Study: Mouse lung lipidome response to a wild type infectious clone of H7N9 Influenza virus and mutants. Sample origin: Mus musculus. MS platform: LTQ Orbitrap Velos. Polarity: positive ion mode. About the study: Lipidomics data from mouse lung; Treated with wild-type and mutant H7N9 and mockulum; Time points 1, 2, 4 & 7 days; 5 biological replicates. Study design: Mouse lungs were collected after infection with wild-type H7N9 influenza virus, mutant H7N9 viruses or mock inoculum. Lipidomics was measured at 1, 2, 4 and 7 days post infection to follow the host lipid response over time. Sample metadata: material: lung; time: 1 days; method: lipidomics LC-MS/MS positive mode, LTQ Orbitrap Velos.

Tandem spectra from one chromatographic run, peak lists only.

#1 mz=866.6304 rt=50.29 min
849.7343 7
848.7430 42
838.4906 5
820.6724 10
808.7366 50
807.6362 24
806.6555 11
792.6470 7
785.8217 5
784.7162 7
781.6959 6
779.7318 6
772.8977 3
768.8121 5
767.7422 3
744.2188 4
738.4354 6
725.7084 15
682.8127 5
681.7583 100
670.4435 6
667.4637 5
665.7161 3
627.6609 5
610.5093 5
602.5085 4
526.3870 4
184.1228 9

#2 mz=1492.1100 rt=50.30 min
1433.1882 11
943.7833 5
942.7926 5
941.7654 3
917.6912 3
916.8134 6
915.7183 3
774.6735 9
773.6527 17
772.6941 7
760.6039 64
759.6376 100
758.6421 64
748.6378 9
747.6157 14
746.6406 9
734.6151 51
733.6090 94
732.6071 60

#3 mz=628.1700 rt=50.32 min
610.9858 10
579.1804 5
357.0911 2
342.3851 6
341.2901 32
313.0739 14
312.0719 8
311.0667 14
239.0137 55
238.0344 39
237.0517 100

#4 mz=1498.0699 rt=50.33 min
1439.2085 13
1396.1729 9
1381.9692 11
1236.4969 14
1132.0636 43
1118.1230 10
897.5326 9
828.7008 9
795.6387 9
792.7524 15
782.6964 12
780.7117 16
772.6362 9
767.7828 13
766.7666 52
765.8282 28
764.6826 17
758.9557 11
749.6844 12
748.5597 12
747.6138 12
746.5837 24
740.7543 27
737.6208 9
734.6406 13
733.6748 9
732.6449 100
708.3965 11

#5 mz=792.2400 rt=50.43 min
773.7252 4
757.1918 27
743.1329 69
651.6337 93
650.5446 100
649.5554 14
607.6559 5
606.7309 5
521.2366 7
519.1946 4
505.1192 38
504.1423 13
503.1627 16
447.1282 11
445.0847 4
431.1423 16
430.1573 10
429.1920 8
373.1702 4
372.1608 4
371.1615 7
357.0547 5
356.1495 5
355.0292 7
283.0782 4
282.0469 4
281.0468 9
183.9924 12

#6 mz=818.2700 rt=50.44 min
800.7467 7
799.8326 5
783.1183 2
759.6973 6
758.8804 6
755.2178 23
741.2258 44
740.1165 5
725.2731 3
677.6963 14
676.6576 36
675.9160 3
649.6238 4
633.7698 11
631.7819 2
519.1783 15
504.3215 2
503.1980 100
502.3711 3
445.1403 30
429.1524 56
371.1256 29
355.0861 23
341.1337 5
281.0457 27
267.0437 6
184.0694 11

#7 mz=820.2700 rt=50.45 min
802.6727 14
761.5941 65
757.2350 58
743.1036 90
741.6740 9
678.6963 7
637.5596 9
521.2375 17
505.1674 100
504.2603 48
503.1979 39
447.3109 15
446.1562 9
445.2563 15
431.0909 37
430.1732 28
429.1146 29
373.1471 12
372.2523 13
371.1576 16
357.0762 13
356.1225 15
355.1978 19
341.1363 11
283.1387 16
282.0269 15
281.0573 37
184.0515 45

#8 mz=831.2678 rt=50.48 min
772.4918 8
771.4896 12
648.5002 44
647.4958 100
626.5181 8
625.5140 15
489.2356 4
339.2864 6
184.0719 38
146.9809 72

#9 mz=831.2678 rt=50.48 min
772.5715 47
771.5878 100
648.6223 8
647.6212 16

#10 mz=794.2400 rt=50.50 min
776.7188 5
759.3119 33
745.1157 100
743.4348 4
653.6191 13
652.6956 20
523.2393 6
521.2412 5
507.1248 27
506.1785 22
505.1571 32
504.1715 8
503.0769 4
449.2604 6
447.1897 10
433.1143 13
432.1014 9
431.1030 17
430.1481 6
429.2645 5
374.1844 6
373.1539 6
371.1461 5
357.1744 9
283.1321 10
282.1010 5
281.1554 9
184.0090 11

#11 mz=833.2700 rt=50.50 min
815.6793 12
814.6653 9
774.5828 24
773.5726 90
772.5714 16
650.6509 2
649.5740 15
648.6698 14
647.6288 7
550.2867 3
522.4835 2
504.2401 3
478.4933 2
356.1978 4
355.1878 4
184.9941 9
184.0299 100

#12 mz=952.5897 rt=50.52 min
935.7468 18
934.7551 100
920.3689 40
896.6676 33
875.8585 15
871.6887 20
824.8666 30
813.8270 22
806.7159 52
790.2130 24
779.4945 14
767.6490 21
758.7798 31
742.3466 17
731.7280 25
715.6127 15
652.6235 15
631.5632 18
613.3346 27
589.1620 16
559.2351 16
544.5785 21
535.4550 16
532.7857 16
523.4929 24
429.3739 16
428.3370 19
418.8344 21

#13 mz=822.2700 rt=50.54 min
804.7083 34
803.7853 18
763.4902 39
762.4678 70
761.4767 26
759.2667 60
745.3125 100
637.5486 25
605.6436 19
523.2601 17
507.1965 75
506.1632 40
505.0967 65
504.0697 21
503.1740 19
447.1925 31
433.0845 25
432.1404 36
431.1628 44
430.2179 19
429.1860 22
374.0748 17
373.1183 27
284.0735 18
283.0188 37
282.1309 20
281.0285 44
184.0419 75

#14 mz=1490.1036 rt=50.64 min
1431.2809 4
941.7443 6
915.6927 5
772.6755 15
758.6489 100
746.6696 13
733.5785 2
732.6266 93

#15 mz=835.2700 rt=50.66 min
817.6559 4
816.7528 9
776.6621 5
775.7137 3
747.5747 7
651.6555 3
650.6035 11
649.6163 11
446.2811 4
185.1180 8
184.0818 100

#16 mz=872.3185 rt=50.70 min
855.6617 11
854.8302 94
854.2164 45
838.7888 10
836.7881 9
829.9534 10
828.8243 10
827.7798 8
813.6366 44
812.6533 100
811.6667 63
800.5834 12
795.7029 8
784.6360 11
689.5901 11
687.6687 77
616.3706 20
615.4285 30
612.5785 9
611.7473 15
591.4158 7
588.3561 8
550.6111 10
523.4746 8
506.9020 9
502.3965 17
298.1281 8
184.0904 25

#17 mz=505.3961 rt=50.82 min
497.1026 25
489.2746 10
488.4274 37
487.4822 100
470.2735 5
469.4335 5
460.3582 30
459.4124 11
447.3730 5
446.2864 5
445.3961 15
441.3989 6
424.3587 6
417.1718 21
416.4420 15
364.3759 6
343.1163 16
342.0667 7
341.3565 12
329.1053 5
305.2645 7
283.0810 60
282.0815 21
281.0933 45
265.2704 8
222.0526 11
221.1256 5
184.1059 7

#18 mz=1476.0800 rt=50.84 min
1458.2281 14
1417.0062 8
1393.3007 9
1335.2383 5
1219.8009 4
964.9373 5
942.7422 65
941.6722 93
918.8861 4
882.6637 4
875.6616 14
862.8816 9
844.6498 7
784.0693 6
772.6815 20
761.0997 5
760.4211 14
759.6830 76
758.6896 100
743.7284 11
734.4797 8
718.5854 92
717.6564 56
702.8499 4
700.6654 5
694.5225 4
683.6821 10
571.3264 8

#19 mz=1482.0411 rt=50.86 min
1464.1201 17
1423.1727 55
1410.1619 15
1331.2146 14
917.7966 13
916.7100 13
915.5818 16
808.5485 14
806.8094 13
776.1019 16
766.5132 51
761.7798 27
760.7923 13
759.5961 32
750.7623 50
749.7181 100
748.6796 90
734.7555 34
733.6458 26
732.6571 35
724.2917 20
722.7021 74
720.4634 15
691.6178 13
677.6100 23
625.7336 40
599.6818 17
575.6176 27

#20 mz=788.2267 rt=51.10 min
745.4732 4
665.5078 2
647.4965 57
625.5148 14
603.5297 6
463.2184 3
339.2872 7
186.0766 11
185.0759 14
184.0721 100
164.0072 29
145.9969 2
124.9991 3
120.9655 19
95.0851 2

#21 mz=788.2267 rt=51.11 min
770.7150 2
769.8954 4
746.4874 2
745.5618 93
744.6313 3
665.6964 6
647.5881 100
646.5759 2
603.5959 23
445.1175 4
371.1200 6
355.1198 6
186.0567 3
185.0262 4
184.0434 21

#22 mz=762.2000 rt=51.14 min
719.5219 20
621.5322 24
447.1344 7
446.1303 4
445.2241 4
431.1657 4
430.1113 2
429.1963 3
373.1022 16
372.0706 6
371.0956 11
357.0588 11
356.1408 6
355.0529 11
267.0112 3
187.0625 4
185.9997 25
185.0025 38
183.9896 100

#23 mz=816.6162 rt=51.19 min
763.5692 3
675.5280 12
631.5569 12
546.5319 3
445.3205 3
367.8372 3
246.8493 3
228.7364 3
185.0765 6
184.0721 100
179.0330 3
168.2050 3
155.1573 3
131.0861 3
95.0854 3

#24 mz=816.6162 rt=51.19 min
798.6735 6
758.6508 100
757.6814 3
675.5574 46
631.6151 46
630.7188 3
629.7069 3
183.9985 6

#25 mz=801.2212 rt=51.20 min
783.7028 56
782.6652 59
765.7535 8
758.6226 17
757.6195 9
756.7345 5
743.6484 29
742.6272 46
741.6611 57
737.7346 5
725.7324 4
724.5552 4
660.6655 63
659.5768 52
655.1212 5
630.6981 6
629.5327 9
618.5840 5
605.5479 4
601.7487 5
518.3210 5
478.4713 8
415.3125 10
414.2586 37
387.3282 6
355.3586 5
225.9348 8
184.0779 100

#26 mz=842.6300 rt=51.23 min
824.6897 4
784.6516 22
783.5793 6
782.4838 3
701.6633 13
658.5139 2
657.6372 100
656.6651 15
655.7098 10
183.9742 4

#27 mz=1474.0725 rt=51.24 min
1456.2949 23
1386.1675 8
1327.0510 11
875.7091 25
873.4349 10
815.7786 12
808.6251 5
783.5159 8
770.5184 6
768.7966 6
758.7877 11
757.5181 13
755.4918 7
754.6283 100
753.5900 5
746.6750 13
743.4996 9
742.6494 67
734.5812 9
721.6204 13
716.4659 49
690.7737 16
684.2894 4
683.6730 25
639.7089 7
572.1410 9
571.4500 13
559.5476 9

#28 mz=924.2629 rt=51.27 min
906.8713 17
905.9803 4
893.7942 4
890.2312 4
889.1813 100
880.5416 5
865.6899 7
864.5289 12
850.7031 3
812.6624 6
780.9806 4
770.7894 5
745.6071 4
732.9342 3
650.9711 5
593.4064 4
519.2180 10
503.1272 5
445.2402 22
429.1920 28
417.2743 4
415.0140 4
371.1461 3
354.9832 16
341.0867 11
338.8737 4
317.9870 4
207.0706 8

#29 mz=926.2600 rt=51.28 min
908.9618 11
891.2976 100
889.7183 10
884.4020 5
867.7330 9
780.6765 11
665.5410 6
659.8027 5
653.0813 3
534.4148 5
431.0803 6
430.1808 6
429.2088 11
372.0919 4
371.2180 4
357.1689 8
356.0511 3
355.2013 3
343.0176 4
329.0823 3
283.0687 6

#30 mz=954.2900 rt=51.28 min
936.8878 15
933.7115 12
892.1244 17
891.2936 99
669.3425 9
668.7264 12
630.7289 23
612.6019 9
597.5673 11
520.1439 9
505.2162 10
504.1146 9
503.1634 15
478.4060 13
447.0484 28
431.2143 79
430.2178 37
429.1313 100
373.1860 16
372.1033 9
371.2082 43
357.1025 41
356.1006 35
355.1541 58
342.0742 12
341.1664 24
281.0855 17
267.1996 16

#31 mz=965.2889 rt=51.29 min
957.5819 26
948.8795 68
947.8275 100
946.7987 19
919.4272 17
906.8019 76
891.3148 24
888.7310 12
850.7905 29
834.5698 13
833.8123 28
830.5911 13
829.7629 19
820.5481 15
783.6499 21
782.6919 36
689.7294 28
680.7896 17
629.0846 15
623.5437 16
584.5135 12
570.7236 16
542.9597 24
426.9897 11
395.2994 14
291.2528 15
284.1047 14
239.1258 16

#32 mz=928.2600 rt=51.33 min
910.6427 8
909.9884 9
893.3403 100
877.5465 7
872.7279 3
826.8016 5
781.7682 8
766.7574 5
756.8661 5
642.7997 8
604.5804 7
586.8469 6
432.3936 16
431.2059 32
430.1068 6
375.2273 3
374.2748 7
373.1400 8
371.1953 13
361.2772 4
357.4093 5
355.1906 8
345.1428 4
341.0165 3
321.1852 14
318.0938 5
317.2092 5
281.0373 5

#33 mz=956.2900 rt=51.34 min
938.7504 17
894.1687 10
893.2747 92
890.9712 17
759.6997 12
520.1824 12
507.1202 16
504.8297 21
449.2149 13
447.0318 34
446.2365 17
445.2501 13
433.2622 37
432.1128 100
431.1596 80
430.1680 44
429.1675 28
375.1453 22
359.1365 21
358.0873 18
357.1655 65
356.1282 26
355.1391 34
344.0148 15
343.0179 28
342.0038 14
326.9553 20
281.1397 25

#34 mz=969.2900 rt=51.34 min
951.7379 60
950.7725 100
937.7043 77
910.7249 73
887.5894 56
881.4265 19
876.8425 21
855.6687 29
849.5378 21
776.6180 9
594.2184 35
590.7025 78
507.4589 25
461.9467 17
382.3099 21
280.9240 16
268.0690 79

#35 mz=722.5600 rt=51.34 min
186.0765 11
185.0758 26
184.0722 100
124.9991 7

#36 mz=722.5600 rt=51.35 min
704.6989 4
624.6697 2
598.5667 25
597.6888 2
364.2867 6
362.2587 12
186.0012 13
184.9915 30
184.0497 100

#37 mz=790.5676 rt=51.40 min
732.6191 3
649.5746 35
605.6154 61
550.3632 16
480.3707 3
184.0122 100

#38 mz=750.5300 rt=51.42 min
732.5840 40
731.6221 5
609.6595 4
387.2748 32
386.2787 40
385.2858 19
366.2537 50
365.2746 100
364.2857 73
267.2603 3
266.2572 3

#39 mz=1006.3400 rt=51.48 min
988.9467 100
979.4443 22
974.2449 40
962.7533 20
962.0934 47
952.1453 32
946.1335 28
944.4224 41
943.1637 33
922.3119 31
893.7538 39
886.9905 27
885.4890 25
883.4165 22
860.8083 54
830.6321 27
800.6271 43
732.8357 52
724.7289 37
687.5391 22
665.4213 47
597.4706 22
532.4407 19
429.0581 44
413.4150 26
405.3398 25
360.1234 45
355.1911 26

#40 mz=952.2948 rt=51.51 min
889.3732 29
888.4291 7
873.3588 3
651.0259 5
519.1958 16
504.3837 2
503.2569 13
445.1422 25
429.7427 4
429.1090 100
372.0737 2
371.1791 30
356.0070 3
355.1295 55
341.0377 27
315.1111 2
297.1403 3
281.1874 11
267.0926 6
251.0111 3

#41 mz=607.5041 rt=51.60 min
590.5192 8
589.5447 15
551.3382 44
533.6403 2
515.5481 2
495.3477 2
311.2475 2
309.3007 4
293.1572 3
291.3073 4
279.2379 100
277.2274 6
267.1855 4
266.2701 3
265.2652 3
239.1088 2
225.1734 3
221.1726 2
209.1425 2
199.1890 3
187.0839 3
159.1111 3
149.1006 2
135.0752 3

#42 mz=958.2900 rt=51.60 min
941.3954 33
940.4604 75
926.2222 17
900.6428 21
896.9930 18
895.3724 100
894.0389 28
828.7755 24
678.5960 17
622.6670 41
525.1492 14
506.1186 15
447.3474 17
434.0755 21
433.1418 100
432.3036 33
431.1862 95
425.4221 20
370.9892 15
367.2870 14
360.1072 41
359.2798 27
358.2513 17
357.0714 20
355.1048 19
348.1907 28
268.9182 23
226.1843 15

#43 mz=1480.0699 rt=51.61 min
1462.1997 3
1421.1371 12
1172.9640 5
943.9094 6
905.7468 4
904.8490 3
875.8173 2
846.7180 3
844.6753 4
790.6882 10
774.8730 10
773.7399 17
772.7678 7
761.6042 5
760.5431 68
759.6243 95
758.6770 27
748.6084 11
736.6752 5
735.7445 15
734.7729 11
733.9613 3
732.5941 8
722.6172 34
721.5907 100
720.6090 54
690.6545 4
464.5223 3

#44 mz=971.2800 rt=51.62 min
956.4673 12
955.4109 19
953.8871 100
952.9658 18
940.1527 12
935.9940 9
911.9036 29
893.3453 16
856.0692 7
851.1183 14
830.8895 9
824.1539 18
760.6041 14
731.5334 14
727.5957 10
688.6399 6
673.7873 10
633.4169 14
613.8196 11
607.6490 20
591.6130 9
588.1315 13
586.7999 9
506.6562 8
469.3834 7
420.4319 10
410.1904 8
396.3952 7

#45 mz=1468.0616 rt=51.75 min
1409.2256 26
1408.3632 10
1380.2841 17
1211.6492 16
1106.9741 22
930.9299 24
841.6545 11
813.2842 11
776.6091 21
761.9107 12
760.6536 12
759.4734 13
758.7897 11
749.7659 20
748.7434 61
747.5271 23
746.4254 31
736.5966 33
735.6637 54
734.7623 76
733.6212 100
732.6826 47
721.5426 21
720.7501 22
709.6770 14
708.6830 37
660.7754 11
576.5133 12

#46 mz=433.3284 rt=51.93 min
416.2711 7
415.3508 12
414.4608 4
397.4206 2
388.2409 4
370.3073 4
345.0576 4
323.8792 3
322.9263 31
321.8867 3
320.9597 43
318.9410 3
307.2084 27
293.1789 29
290.0096 2
289.1001 93
275.0982 100
273.8586 3
210.9517 4
208.9706 4
167.0543 3
149.0507 24
141.0797 63
127.0839 63
85.1108 30

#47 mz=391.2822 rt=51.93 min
391.2779 100
293.3014 99
292.2988 10
149.0222 2
109.1006 2

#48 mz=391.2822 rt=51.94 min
391.2796 21
373.3604 8
293.3057 28
292.3102 29
279.1427 100
261.0991 19
167.0187 20
148.9980 93
113.0916 32

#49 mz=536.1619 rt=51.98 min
503.1045 3
415.0348 47
359.0269 16
355.0676 3
344.9747 23
341.0163 11
326.9640 7
299.0603 100
281.0498 78
239.0937 6
225.0417 4
223.0624 11
221.0832 13
167.0545 13
149.0441 55
147.0649 5

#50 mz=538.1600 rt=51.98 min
419.8501 8
417.0328 30
361.0241 15
360.0273 5
359.0260 6
346.9724 44
345.9749 13
344.9739 18
343.0138 11
341.0163 5
328.9618 11
301.0572 92
300.0606 36
299.0602 78
283.0467 67
282.0499 27
281.0497 62
239.0935 7
225.0429 11
223.0656 9
222.0828 5
221.0830 14
169.0509 6
167.0544 22
151.0407 27
150.0428 13
149.0440 100
147.0647 7

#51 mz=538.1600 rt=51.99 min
521.7735 4
521.0806 100
505.1734 39
283.0455 12
282.0531 5
281.0611 9
